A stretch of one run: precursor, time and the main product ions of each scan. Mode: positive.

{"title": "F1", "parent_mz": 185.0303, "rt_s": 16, "peaks": [[86.095, 100], [87.099, 11], [98.966, 10], [98.984, 41], [101.007, 26], [119.018, 18], [124.934, 7], [124.998, 99], [142.031, 20], [145.006, 9], [161.027, 7], [166.065, 17], [166.992, 12], [167.020, 7], [179.039, 15], [180.042, 8], [180.998, 11], [185.029, 18]]}

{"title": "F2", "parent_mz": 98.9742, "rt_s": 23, "peaks": [[98.975, 100]]}

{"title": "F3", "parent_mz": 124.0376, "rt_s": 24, "peaks": [[78.035, 5], [111.008, 5], [124.037, 100]]}

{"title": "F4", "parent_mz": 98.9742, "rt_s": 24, "peaks": [[98.974, 100], [99.079, 4]]}

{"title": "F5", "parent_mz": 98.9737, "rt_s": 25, "peaks": [[98.974, 100]]}

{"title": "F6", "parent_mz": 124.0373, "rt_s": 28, "peaks": [[107.066, 7], [124.039, 100]]}

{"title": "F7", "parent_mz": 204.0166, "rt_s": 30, "peaks": [[98.973, 100], [102.008, 17], [115.975, 10], [116.984, 28], [119.008, 12], [132.956, 26], [158.971, 17], [158.996, 34], [160.956, 13], [163.017, 28], [163.963, 12], [164.017, 10], [174.969, 11], [176.981, 13], [177.009, 23], [180.999, 21], [195.011, 20], [204.014, 12]]}

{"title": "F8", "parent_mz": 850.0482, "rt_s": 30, "peaks": [[115.013, 5], [166.036, 5], [245.935, 9], [347.842, 5], [451.948, 6], [524.953, 5], [543.953, 4], [563.973, 6], [655.988, 15], [675.975, 12], [721.839, 4], [768.026, 4], [807.825, 4], [807.908, 8], [807.996, 100], [808.940, 4], [809.008, 8], [850.048, 51]]}

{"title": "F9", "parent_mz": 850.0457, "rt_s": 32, "peaks": [[187.943, 3], [246.919, 3], [279.918, 4], [317.936, 4], [411.951, 4], [431.946, 8], [563.960, 5], [635.976, 4], [675.975, 22], [676.993, 7], [693.997, 5], [807.347, 4], [807.933, 8], [807.999, 100], [808.814, 4], [808.938, 4], [809.001, 15], [850.051, 59]]}

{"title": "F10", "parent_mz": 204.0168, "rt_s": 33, "peaks": [[98.972, 100], [116.984, 14], [124.987, 13], [125.985, 17], [134.994, 22], [140.003, 30], [143.018, 17], [144.980, 45], [158.975, 22], [158.992, 30], [162.006, 13], [162.967, 13], [174.983, 15], [175.989, 19], [176.981, 57], [177.007, 77], [181.000, 29], [195.014, 54]]}

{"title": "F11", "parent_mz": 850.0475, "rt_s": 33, "peaks": [[125.040, 5], [173.994, 3], [318.924, 4], [339.933, 5], [451.948, 3], [543.980, 4], [655.980, 4], [675.971, 11], [807.998, 100], [808.997, 20], [850.048, 29]]}

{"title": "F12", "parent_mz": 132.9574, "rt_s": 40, "peaks": [[86.096, 42], [90.945, 14], [108.911, 12], [108.955, 6], [132.957, 100]]}

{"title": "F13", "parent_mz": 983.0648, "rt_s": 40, "peaks": [[319.945, 10], [431.948, 9], [433.946, 8], [519.494, 7], [565.969, 6], [632.885, 7], [714.705, 6], [744.033, 6], [764.701, 7], [807.566, 7], [820.866, 7], [865.964, 8], [885.963, 7], [921.605, 6], [921.865, 5], [922.011, 100], [922.932, 5], [923.031, 15]]}

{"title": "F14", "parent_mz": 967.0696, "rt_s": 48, "peaks": [[132.988, 10], [208.879, 10], [339.933, 8], [389.870, 13], [407.102, 11], [454.937, 9], [460.962, 9], [545.956, 11], [565.969, 8], [673.679, 8], [789.803, 9], [790.000, 20], [795.258, 13], [903.006, 9], [922.013, 100], [923.006, 33], [944.993, 11], [963.984, 11]]}

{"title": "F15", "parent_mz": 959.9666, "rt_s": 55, "peaks": [[167.949, 7], [268.905, 8], [290.947, 8], [307.091, 7], [368.768, 5], [415.149, 7], [454.428, 7], [530.910, 6], [601.264, 8], [625.919, 7], [783.067, 9], [789.978, 5], [790.815, 8], [791.626, 9], [827.758, 6], [922.016, 10], [957.992, 15], [959.972, 100]]}

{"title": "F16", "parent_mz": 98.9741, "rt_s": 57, "peaks": [[95.003, 5], [98.974, 100]]}

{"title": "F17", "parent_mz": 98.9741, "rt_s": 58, "peaks": [[89.690, 5], [98.973, 100]]}

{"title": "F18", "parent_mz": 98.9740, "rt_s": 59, "peaks": [[97.965, 3], [98.935, 4], [98.974, 100]]}

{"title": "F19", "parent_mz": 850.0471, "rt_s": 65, "peaks": [[229.920, 5], [232.966, 5], [321.238, 6], [324.928, 7], [325.665, 5], [339.932, 5], [385.138, 5], [389.944, 5], [408.129, 6], [477.727, 5], [481.490, 6], [563.973, 9], [675.976, 18], [739.872, 5], [808.002, 100], [808.969, 6], [809.016, 9], [850.040, 40]]}

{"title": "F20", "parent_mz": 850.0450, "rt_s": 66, "peaks": [[175.989, 5], [177.976, 4], [245.930, 5], [265.017, 5], [431.943, 7], [448.155, 5], [563.968, 6], [633.342, 6], [675.982, 14], [678.008, 7], [691.968, 6], [695.988, 7], [718.788, 4], [807.854, 5], [807.999, 100], [808.992, 25], [809.985, 5], [850.044, 41]]}

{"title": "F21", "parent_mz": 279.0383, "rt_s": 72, "peaks": [[98.973, 53], [105.026, 12], [116.982, 25], [140.993, 11], [149.019, 13], [156.034, 14], [158.994, 100], [176.930, 15], [177.005, 85], [178.976, 11], [195.012, 33], [204.951, 11], [205.085, 13], [208.931, 14], [218.049, 14], [218.943, 19], [237.029, 52], [277.187, 12]]}

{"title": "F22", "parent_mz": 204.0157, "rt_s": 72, "peaks": [[98.975, 100], [116.984, 23], [125.110, 13], [134.992, 16], [144.978, 42], [145.004, 19], [158.013, 21], [158.997, 22], [161.977, 16], [162.981, 13], [163.023, 33], [177.006, 97], [178.011, 14], [181.002, 27], [181.023, 21], [184.976, 12], [189.111, 12], [195.018, 33]]}

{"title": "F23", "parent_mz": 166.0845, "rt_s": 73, "peaks": [[103.056, 17], [120.052, 10], [120.079, 100], [120.134, 6], [120.977, 6], [121.080, 15], [124.973, 7], [131.036, 8], [133.972, 12], [138.947, 9], [148.976, 4], [151.093, 6], [161.039, 10], [166.085, 64]]}

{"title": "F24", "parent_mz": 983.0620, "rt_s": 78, "peaks": [[145.051, 6], [225.014, 9], [319.932, 7], [370.966, 6], [451.949, 7], [517.872, 6], [527.516, 5], [565.950, 12], [667.017, 9], [677.975, 11], [781.311, 7], [789.980, 15], [826.108, 5], [838.318, 6], [918.945, 5], [922.020, 100], [923.017, 43], [924.011, 6]]}

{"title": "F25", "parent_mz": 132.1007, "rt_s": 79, "peaks": [[84.959, 69], [89.057, 46], [113.033, 43], [132.103, 100]]}

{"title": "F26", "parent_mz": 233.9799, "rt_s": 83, "peaks": [[95.019, 10], [101.952, 12], [132.960, 100], [136.048, 10], [142.951, 17], [143.951, 12], [145.005, 14], [150.965, 31], [156.961, 12], [159.995, 10], [174.970, 50], [174.993, 12], [189.000, 12], [191.033, 15], [192.982, 31], [193.974, 10], [207.009, 19], [223.052, 11]]}

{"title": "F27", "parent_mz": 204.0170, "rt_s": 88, "peaks": [[84.960, 13], [98.974, 100], [116.985, 53], [130.976, 13], [134.949, 8], [140.001, 8], [144.978, 21], [145.051, 8], [149.131, 9], [155.972, 10], [158.971, 11], [159.000, 15], [163.153, 25], [176.023, 15], [177.004, 60], [181.026, 9], [183.129, 10], [195.018, 74]]}

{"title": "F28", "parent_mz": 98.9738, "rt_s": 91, "peaks": [[80.048, 1], [80.993, 2], [98.974, 100]]}

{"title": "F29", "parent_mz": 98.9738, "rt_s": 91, "peaks": [[98.947, 3], [98.974, 100], [99.050, 2], [99.079, 2]]}

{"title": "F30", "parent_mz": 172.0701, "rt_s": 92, "peaks": [[82.050, 3], [125.982, 2], [128.044, 53], [129.048, 5], [131.929, 2], [149.940, 2], [172.071, 100]]}

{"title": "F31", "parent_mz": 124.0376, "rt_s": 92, "peaks": [[78.036, 7], [80.048, 7], [84.956, 7], [94.897, 3], [124.040, 100]]}

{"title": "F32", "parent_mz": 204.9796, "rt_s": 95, "peaks": [[84.957, 8], [98.974, 100], [100.954, 8], [116.985, 26], [143.996, 12], [144.066, 9], [144.977, 10], [145.019, 8], [150.967, 9], [156.059, 8], [158.970, 22], [158.993, 37], [162.000, 8], [162.988, 8], [176.985, 18], [177.013, 10], [181.024, 19], [195.019, 29]]}

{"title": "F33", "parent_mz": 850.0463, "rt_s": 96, "peaks": [[200.959, 4], [254.977, 6], [267.999, 4], [368.891, 7], [388.650, 4], [431.944, 5], [543.935, 6], [543.977, 4], [564.956, 4], [675.988, 9], [687.477, 4], [705.709, 5], [743.314, 4], [807.929, 6], [807.998, 100], [808.998, 22], [810.003, 6], [850.047, 46]]}

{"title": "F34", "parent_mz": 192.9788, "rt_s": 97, "peaks": [[99.984, 11], [100.973, 5], [131.045, 10], [132.956, 100], [133.969, 13], [135.042, 8], [142.934, 9], [142.947, 7], [150.964, 20], [152.947, 7], [155.065, 7], [159.074, 6], [168.977, 7], [173.959, 13], [174.964, 44], [175.982, 11], [192.981, 73]]}

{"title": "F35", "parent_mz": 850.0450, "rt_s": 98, "peaks": [[236.960, 4], [297.939, 6], [378.975, 4], [428.815, 4], [501.988, 4], [520.663, 5], [563.969, 4], [567.165, 4], [655.519, 5], [669.491, 4], [675.904, 4], [675.983, 17], [693.991, 4], [726.833, 4], [806.799, 4], [808.000, 100], [809.002, 26], [850.049, 29]]}

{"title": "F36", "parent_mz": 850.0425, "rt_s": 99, "peaks": [[173.995, 4], [181.090, 3], [236.963, 3], [299.929, 4], [409.948, 3], [446.760, 4], [563.971, 10], [612.293, 3], [655.982, 5], [675.980, 6], [694.213, 4], [741.923, 3], [807.881, 3], [808.001, 100], [809.000, 13], [810.002, 6], [850.044, 48]]}

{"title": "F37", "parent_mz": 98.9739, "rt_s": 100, "peaks": [[98.069, 3], [98.974, 100], [99.041, 2], [99.089, 2]]}

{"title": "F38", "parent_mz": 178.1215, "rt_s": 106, "peaks": [[98.974, 100], [99.977, 9], [107.071, 7], [116.959, 4], [116.984, 30], [132.956, 6], [134.965, 7], [134.997, 17], [142.931, 3], [150.968, 4], [152.965, 4], [158.967, 15], [158.997, 33], [159.944, 5], [159.979, 7], [172.004, 5], [178.124, 52]]}

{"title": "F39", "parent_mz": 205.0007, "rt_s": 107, "peaks": [[98.973, 100], [116.984, 57], [121.965, 20], [130.965, 12], [134.993, 13], [140.003, 23], [150.972, 12], [158.006, 17], [158.972, 21], [158.996, 47], [160.004, 19], [162.022, 14], [162.991, 20], [163.019, 19], [164.027, 16], [176.985, 50], [181.027, 15], [195.021, 14]]}

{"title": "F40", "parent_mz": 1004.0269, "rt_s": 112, "peaks": [[80.947, 10], [84.081, 8], [357.962, 4], [375.991, 6], [607.578, 4], [722.731, 4], [771.817, 4], [798.756, 5], [807.195, 7], [849.463, 6], [881.981, 5], [900.564, 6], [904.231, 6], [911.250, 5], [921.997, 4], [927.638, 4], [943.991, 100], [944.995, 16]]}

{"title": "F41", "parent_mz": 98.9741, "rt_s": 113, "peaks": [[98.973, 100]]}

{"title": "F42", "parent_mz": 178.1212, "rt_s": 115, "peaks": [[84.955, 9], [98.973, 100], [99.972, 5], [102.972, 6], [116.985, 46], [117.089, 8], [117.987, 5], [131.998, 5], [134.994, 10], [140.935, 5], [143.021, 5], [153.966, 9], [158.993, 48], [159.943, 8], [159.969, 4], [160.002, 7], [178.120, 85]]}

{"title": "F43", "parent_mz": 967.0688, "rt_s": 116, "peaks": [[135.004, 7], [248.921, 11], [317.938, 6], [341.927, 6], [422.672, 6], [442.826, 8], [543.969, 8], [565.953, 11], [615.866, 13], [627.845, 7], [672.403, 10], [676.502, 6], [744.052, 7], [770.707, 6], [790.006, 12], [877.034, 6], [922.011, 100], [923.008, 20]]}

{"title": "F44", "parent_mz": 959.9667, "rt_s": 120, "peaks": [[165.942, 3], [340.044, 4], [436.871, 6], [468.551, 6], [532.877, 5], [578.839, 4], [661.627, 3], [677.969, 5], [699.958, 4], [715.946, 3], [755.714, 5], [850.885, 4], [869.325, 5], [944.644, 3], [955.943, 3], [957.941, 5], [957.996, 20], [959.966, 100]]}

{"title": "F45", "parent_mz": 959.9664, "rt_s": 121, "peaks": [[300.992, 3], [321.934, 4], [402.972, 5], [639.645, 3], [673.223, 4], [677.816, 3], [714.926, 2], [762.566, 3], [764.721, 2], [765.747, 3], [789.830, 4], [825.964, 3], [840.000, 3], [901.960, 4], [951.859, 2], [955.986, 5], [957.990, 30], [959.969, 100]]}

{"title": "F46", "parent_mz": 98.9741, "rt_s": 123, "peaks": [[98.975, 100]]}

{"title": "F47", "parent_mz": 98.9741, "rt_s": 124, "peaks": [[98.974, 100], [99.044, 2]]}

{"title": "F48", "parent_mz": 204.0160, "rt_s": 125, "peaks": [[84.958, 10], [98.973, 100], [101.005, 14], [116.982, 24], [128.971, 17], [130.959, 8], [131.089, 9], [132.955, 16], [134.998, 12], [158.976, 9], [158.994, 23], [163.021, 43], [176.984, 12], [177.003, 14], [180.997, 16], [181.025, 16], [183.019, 10], [195.016, 30]]}

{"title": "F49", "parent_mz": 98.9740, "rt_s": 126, "peaks": [[98.974, 100]]}

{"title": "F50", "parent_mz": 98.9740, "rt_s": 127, "peaks": [[98.042, 4], [98.974, 100]]}

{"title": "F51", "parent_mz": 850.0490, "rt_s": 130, "peaks": [[161.030, 7], [245.942, 4], [246.919, 7], [359.946, 5], [393.829, 4], [475.860, 5], [543.957, 11], [563.989, 5], [574.005, 5], [631.303, 6], [675.991, 13], [676.972, 4], [737.985, 7], [805.695, 5], [807.920, 6], [807.996, 100], [808.999, 26], [850.049, 42]]}

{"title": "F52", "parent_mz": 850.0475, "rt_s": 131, "peaks": [[237.953, 5], [295.938, 6], [299.923, 4], [433.956, 4], [543.959, 9], [563.961, 4], [583.964, 5], [586.384, 9], [655.988, 5], [658.774, 4], [675.974, 14], [695.660, 4], [804.728, 4], [807.876, 4], [808.004, 100], [809.022, 11], [809.999, 8], [850.049, 42]]}

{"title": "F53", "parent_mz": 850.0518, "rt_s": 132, "peaks": [[221.952, 5], [230.035, 6], [233.987, 5], [236.966, 5], [340.916, 6], [454.940, 5], [563.956, 8], [566.295, 5], [566.948, 5], [675.981, 14], [676.975, 5], [802.967, 5], [807.857, 4], [807.997, 100], [808.982, 10], [809.028, 8], [810.004, 6], [850.045, 34]]}

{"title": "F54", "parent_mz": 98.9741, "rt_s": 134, "peaks": [[97.992, 1], [98.974, 100], [99.257, 2]]}

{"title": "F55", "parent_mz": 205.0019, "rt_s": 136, "peaks": [[98.973, 99], [99.978, 13], [100.990, 13], [116.906, 19], [116.986, 36], [121.995, 14], [125.986, 13], [144.079, 21], [144.975, 18], [145.006, 20], [158.994, 84], [163.011, 23], [164.981, 13], [165.018, 19], [177.008, 100], [187.122, 15], [188.069, 34], [195.017, 61]]}

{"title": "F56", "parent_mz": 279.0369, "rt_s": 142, "peaks": [[98.976, 17], [116.986, 25], [134.990, 7], [158.995, 100], [160.005, 10], [167.033, 18], [177.007, 56], [195.017, 20], [204.976, 6], [219.019, 11], [219.098, 7], [231.906, 9], [233.011, 7], [233.068, 6], [234.745, 6], [237.026, 17], [258.948, 8], [277.135, 6]]}

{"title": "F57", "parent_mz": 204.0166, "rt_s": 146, "peaks": [[90.902, 8], [98.975, 100], [116.987, 16], [131.087, 10], [144.978, 14], [151.957, 9], [158.008, 16], [158.975, 19], [159.092, 8], [161.994, 9], [163.013, 18], [174.989, 13], [175.987, 14], [176.016, 9], [177.003, 37], [181.000, 12], [188.061, 15], [195.016, 35]]}

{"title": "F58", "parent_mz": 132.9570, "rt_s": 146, "peaks": [[86.093, 19], [121.032, 13], [132.956, 100]]}

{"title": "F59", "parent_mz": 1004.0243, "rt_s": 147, "peaks": [[82.990, 7], [84.082, 8], [125.034, 5], [219.139, 9], [490.926, 6], [501.403, 8], [515.134, 7], [564.873, 6], [718.287, 8], [732.674, 7], [737.949, 5], [847.796, 11], [856.355, 6], [893.609, 7], [943.998, 100], [945.004, 10], [945.970, 5], [949.614, 7]]}

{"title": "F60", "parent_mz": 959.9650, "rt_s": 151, "peaks": [[213.098, 7], [281.126, 5], [421.983, 6], [427.923, 4], [500.410, 8], [508.919, 5], [565.813, 5], [693.891, 4], [708.703, 5], [746.418, 6], [824.772, 7], [825.952, 10], [827.015, 5], [857.281, 6], [921.987, 9], [957.984, 33], [958.018, 30], [959.968, 100]]}

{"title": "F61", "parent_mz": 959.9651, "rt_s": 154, "peaks": [[217.086, 6], [270.943, 7], [565.942, 5], [605.042, 6], [622.857, 6], [644.816, 6], [691.956, 5], [693.966, 7], [743.762, 6], [817.473, 6], [828.935, 5], [829.640, 7], [833.426, 6], [922.029, 14], [931.691, 5], [957.810, 6], [957.984, 37], [959.969, 100]]}

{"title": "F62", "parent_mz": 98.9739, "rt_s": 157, "peaks": [[97.967, 2], [98.953, 2], [98.974, 100]]}

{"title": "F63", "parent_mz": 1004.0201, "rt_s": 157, "peaks": [[84.080, 12], [306.957, 5], [425.867, 5], [613.174, 5], [685.599, 6], [705.858, 7], [728.304, 9], [735.952, 7], [773.605, 6], [792.811, 5], [797.747, 7], [844.709, 5], [855.794, 5], [943.909, 12], [943.988, 100], [944.995, 29], [946.014, 11], [982.884, 7]]}

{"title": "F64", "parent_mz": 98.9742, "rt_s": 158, "peaks": [[80.972, 2], [98.973, 100]]}

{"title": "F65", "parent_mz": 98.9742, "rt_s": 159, "peaks": [[83.323, 2], [98.974, 100]]}

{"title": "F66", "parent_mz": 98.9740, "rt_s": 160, "peaks": [[98.059, 2], [98.974, 100], [99.052, 2]]}

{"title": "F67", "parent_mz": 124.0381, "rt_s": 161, "peaks": [[84.956, 7], [95.048, 4], [124.038, 100]]}

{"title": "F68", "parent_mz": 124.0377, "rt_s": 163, "peaks": [[80.048, 5], [116.986, 4], [124.037, 100]]}

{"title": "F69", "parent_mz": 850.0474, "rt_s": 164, "peaks": [[211.004, 4], [225.933, 3], [245.932, 5], [248.918, 4], [255.982, 4], [433.913, 3], [442.000, 5], [543.975, 8], [564.965, 4], [567.960, 5], [675.992, 16], [676.976, 4], [720.501, 3], [732.780, 3], [743.263, 4], [808.005, 100], [808.999, 12], [850.048, 36]]}

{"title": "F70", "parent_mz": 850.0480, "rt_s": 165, "peaks": [[116.040, 4], [215.964, 4], [245.932, 4], [278.215, 4], [319.937, 6], [328.969, 4], [352.094, 6], [434.819, 4], [439.991, 4], [474.853, 4], [675.978, 19], [681.944, 5], [740.087, 5], [747.058, 4], [791.370, 4], [807.999, 100], [809.009, 23], [850.045, 33]]}

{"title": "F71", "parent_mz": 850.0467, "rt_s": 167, "peaks": [[83.021, 5], [152.056, 5], [175.986, 9], [320.916, 7], [359.011, 4], [409.944, 6], [451.947, 4], [470.415, 5], [543.961, 6], [563.984, 7], [573.039, 5], [675.969, 7], [676.955, 4], [762.925, 6], [807.998, 100], [809.008, 15], [810.020, 6], [850.058, 35]]}

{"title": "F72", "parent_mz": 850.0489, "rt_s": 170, "peaks": [[228.911, 4], [261.931, 5], [267.016, 5], [359.945, 8], [451.954, 7], [523.948, 5], [563.883, 5], [563.950, 7], [602.904, 6], [655.981, 12], [675.980, 9], [676.843, 6], [676.979, 7], [695.967, 5], [790.003, 4], [807.998, 100], [809.014, 11], [850.051, 42]]}

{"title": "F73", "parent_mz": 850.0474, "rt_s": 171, "peaks": [[318.929, 3], [359.942, 6], [431.941, 4], [432.932, 3], [451.943, 3], [523.930, 4], [543.955, 4], [563.948, 4], [585.086, 3], [675.979, 11], [677.014, 4], [693.786, 3], [695.949, 4], [807.910, 8], [807.997, 100], [808.952, 5], [809.008, 15], [850.047, 40]]}

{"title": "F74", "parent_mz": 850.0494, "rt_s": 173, "peaks": [[225.009, 4], [231.913, 3], [284.014, 4], [523.946, 6], [543.968, 10], [552.415, 5], [563.968, 8], [640.990, 5], [675.967, 9], [676.006, 11], [723.283, 5], [738.697, 6], [805.722, 6], [806.831, 4], [808.001, 100], [808.870, 4], [809.002, 22], [850.046, 36]]}

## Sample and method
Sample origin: Mus musculus
Mass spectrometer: maXis
Health: autism spectrum disorder model
Title: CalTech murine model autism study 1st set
